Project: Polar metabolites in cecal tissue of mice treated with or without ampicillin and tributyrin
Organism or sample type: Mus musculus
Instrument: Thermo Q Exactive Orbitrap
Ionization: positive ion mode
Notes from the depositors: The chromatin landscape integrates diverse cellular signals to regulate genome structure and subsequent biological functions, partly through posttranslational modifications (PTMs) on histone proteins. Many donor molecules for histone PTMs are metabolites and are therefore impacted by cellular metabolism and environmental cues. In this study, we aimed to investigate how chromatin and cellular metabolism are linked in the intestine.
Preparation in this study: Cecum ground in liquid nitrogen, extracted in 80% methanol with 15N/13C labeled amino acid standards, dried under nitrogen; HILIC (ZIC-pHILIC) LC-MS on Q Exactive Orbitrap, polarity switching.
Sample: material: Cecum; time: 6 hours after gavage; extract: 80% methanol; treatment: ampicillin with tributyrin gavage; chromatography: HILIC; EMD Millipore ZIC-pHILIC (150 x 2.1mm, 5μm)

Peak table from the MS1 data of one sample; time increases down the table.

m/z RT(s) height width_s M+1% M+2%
123.078 710 2.1e5 12 - -
188.128 710 1.8e5 72 - -
148.060 710 1.8e5 12 - -
150.113 710 1.5e5 77 - -
60.056 710 1.2e5 17 - -
253.122 710 1.2e5 29 - -
106.050 710 1.1e5 17 - -
251.141 710 1.1e5 8 - -
288.203 710 9.2e4 17 - -
138.066 710 8.4e4 23 - -
145.097 710 7.5e4 10 - -
128.953 710 7.1e4 14 - -
154.061 710 6.5e4 27 - -
126.066 710 6.3e4 23 - -
115.050 710 6.2e4 29 - -
112.076 710 5.9e4 12 - -
239.139 712 5.5e5 31 14 -
267.109 712 3.3e5 14 - -
276.196 712 3.0e5 31 - -
156.066 712 1.7e5 23 - -
156.102 712 1.6e5 97 - -
158.118 712 1.4e5 74 - -
144.066 712 1.4e5 25 - -
305.134 712 1.2e5 14 - -
96.044 712 1.2e5 74 - -
208.060 712 1.1e5 12 - -
192.123 712 1.0e5 21 - -
232.041 712 9.3e4 29 - -
192.062 712 8.6e4 21 - -
186.112 712 7.5e4 23 - -
239.114 712 7.2e4 12 - -
182.092 712 6.0e4 8 - -
203.015 713 1.2e5 14 - -
101.115 713 1.1e5 70 - -
220.082 713 7.8e4 15 - -
195.123 713 7.7e4 76 - -
188.139 713 6.7e4 15 - -
124.059 713 6.3e4 68 - -
87.055 713 6.2e4 27 - -
276.048 713 6.2e4 10 - -
218.989 715 7.0e4 15 - -
203.103 715 6.0e4 25 - -
219.134 717 7.6e4 15 - -
206.102 719 4.8e5 17 - -
129.066 719 3.2e5 23 - -
167.049 719 2.1e5 17 - -
198.076 719 1.6e5 21 - -
114.055 719 1.4e5 33 - -
81.033 719 6.7e4 68 - -
260.074 719 5.9e4 17 - -
131.118 721 3.4e5 12 - -
315.158 721 9.6e4 29 - -
359.204 721 7.5e4 12 - -
98.060 721 7.5e4 70 - -
158.081 721 7.3e4 33 - -
243.038 721 7.2e4 17 - -
99.044 721 7.0e4 46 - -
205.082 723 3.9e5 15 - -
227.114 723 1.4e5 21 - -
102.055 723 1.3e5 73 - -
209.069 723 9.8e4 25 - -
89.079 723 8.9e4 68 - -
256.166 723 6.8e4 21 - -
187.071 723 6.7e4 21 - -
87.044 725 5.4e5 15 - -
102.128 725 3.8e5 14 - -
131.082 725 2.7e5 15 - -
201.087 725 2.4e5 17 - -
218.114 725 2.0e5 15 - -
160.043 725 1.1e5 66 - -
251.124 725 1.1e5 19 - -
265.112 725 1.0e5 74 - -
129.055 725 9.9e4 13 - -
246.095 725 9.8e4 21 - -
157.097 725 9.2e4 64 - -
236.073 725 9.0e4 17 - -
227.064 725 8.6e4 15 - -
375.235 725 8.4e4 15 - -
155.107 725 8.2e4 66 - -
115.123 725 7.7e4 29 - -
255.134 725 7.3e4 17 - -
246.181 725 5.8e4 14 - -
447.159 725 1.5e5 21 18 4
825.423 725 8.9e4 19 14 -
548.269 725 6.2e4 13 27 -
194.085 727 6.0e5 73 - -
221.042 727 5.8e5 15 8 8
214.091 727 5.5e5 29 10 -
255.108 727 1.6e5 15 - -
265.131 727 1.5e5 14 - -
202.107 727 1.3e5 15 - -
119.049 727 1.3e5 14 - -
235.081 727 1.2e5 21 - -
145.100 727 1.1e5 14 - -
113.071 727 1.0e5 64 - -
214.099 727 9.9e4 33 - -
119.083 727 8.6e4 15 - -
261.121 727 7.5e4 15 - -
117.054 727 7.2e4 72 - -
147.065 727 6.9e4 13 - -
183.078 727 6.7e4 10 - -
129.139 727 6.3e4 27 - -
234.098 727 6.2e4 27 - -
338.342 727 6.1e4 23 - -
281.107 727 6.1e4 12 - -
109.101 727 6.1e4 29 - -
267.128 727 6.0e4 19 - -
565.156 727 2.9e5 17 29 7
463.133 727 1.9e5 27 18 7
587.138 727 1.7e5 14 21 5
603.112 727 8.6e4 14 30 9
584.187 727 7.2e4 14 21 -
825.173 727 6.7e4 21 101 -
258.108 729 4.7e5 12 9 -
123.044 729 2.9e5 14 - -
274.187 729 2.7e5 14 - -
172.119 729 2.3e5 10 - -
297.145 729 2.1e5 15 - -
117.102 729 1.6e5 25 - -
272.134 729 1.5e5 17 - -
191.105 729 1.5e5 12 - -
174.085 729 1.5e5 14 - -
390.109 729 1.4e5 19 - -
147.044 729 1.3e5 12 - -
230.114 729 1.3e5 14 - -
242.019 729 9.9e4 19 - -
223.108 729 9.7e4 14 - -
266.076 729 9.7e4 10 - -
91.054 729 7.3e4 12 - -
433.089 729 6.9e4 10 - -
277.199 729 6.1e4 23 - -
141.102 729 5.8e4 12 - -
254.114 729 5.8e4 14 - -
124.039 731 6.2e5 25 7 -
244.095 731 6.0e5 17 10 -
88.112 731 5.0e5 121 - -
148.097 731 4.4e5 50 - -
130.086 731 4.0e5 104 - -
112.087 731 3.7e5 14 - -
103.087 731 2.7e5 14 - -
72.983 731 2.3e5 17 - -
116.107 731 1.8e5 6 - -
161.092 731 1.7e5 25 - -
226.045 731 1.6e5 17 - -
174.113 731 1.1e5 75 - -
406.083 731 1.0e5 14 - -
324.138 731 1.0e5 15 - -
127.087 731 9.8e4 64 - -
115.086 731 8.2e4 74 - -
247.166 731 7.3e4 17 - -
304.100 731 6.2e4 21 - -
193.097 731 6.0e4 8 - -
488.178 731 1.1e5 17 15 -
556.219 731 6.8e4 17 26 -
117.066 733 4.6e5 23 - -
138.068 733 2.6e5 10 - -
213.123 733 2.2e5 12 - -
132.113 733 2.0e5 8 - -
257.153 733 1.3e5 15 - -
303.166 733 1.3e5 10 - -
102.103 733 1.1e5 12 - -
156.113 733 7.2e4 12 - -
228.182 733 7.2e4 10 - -
266.160 733 6.7e4 10 - -
300.165 735 7.0e5 14 13 -
120.102 735 3.5e5 52 - -
202.228 735 1.1e5 12 - -
133.097 735 7.8e4 16 - -
146.092 735 7.3e4 10 - -
284.197 737 4.0e5 14 14 -
58.065 737 3.7e5 21 - -
168.066 737 2.5e5 15 - -
122.063 737 1.0e5 12 - -
339.264 737 8.2e4 14 - -
272.113 737 6.2e4 16 - -
258.097 739 3.6e5 19 12 -
176.128 739 1.5e5 16 - -
431.202 739 1.2e5 14 - -
261.145 739 1.1e5 25 - -
80.049 741 6.8e4 68 - -
157.061 742 1.6e5 16 - -
301.151 742 8.4e4 14 - -
148.076 742 5.9e4 12 - -
90.977 742 5.7e4 37 - -
164.092 744 4.9e5 14 7 -
102.128 744 4.3e5 27 - -
278.124 744 3.6e5 31 13 -
132.066 744 2.3e5 16 - -
184.072 744 1.8e5 14 - -
178.100 744 1.2e5 14 - -
239.150 744 9.7e4 14 - -
246.108 744 9.1e4 27 - -
153.033 744 7.2e4 35 - -
362.144 744 7.1e4 21 - -
235.092 744 6.4e4 14 - -
257.124 744 6.3e4 25 - -
388.190 746 5.9e5 18 18 -
204.098 746 3.0e5 14 - -
140.082 746 2.1e5 45 - -
208.118 746 2.1e5 23 - -
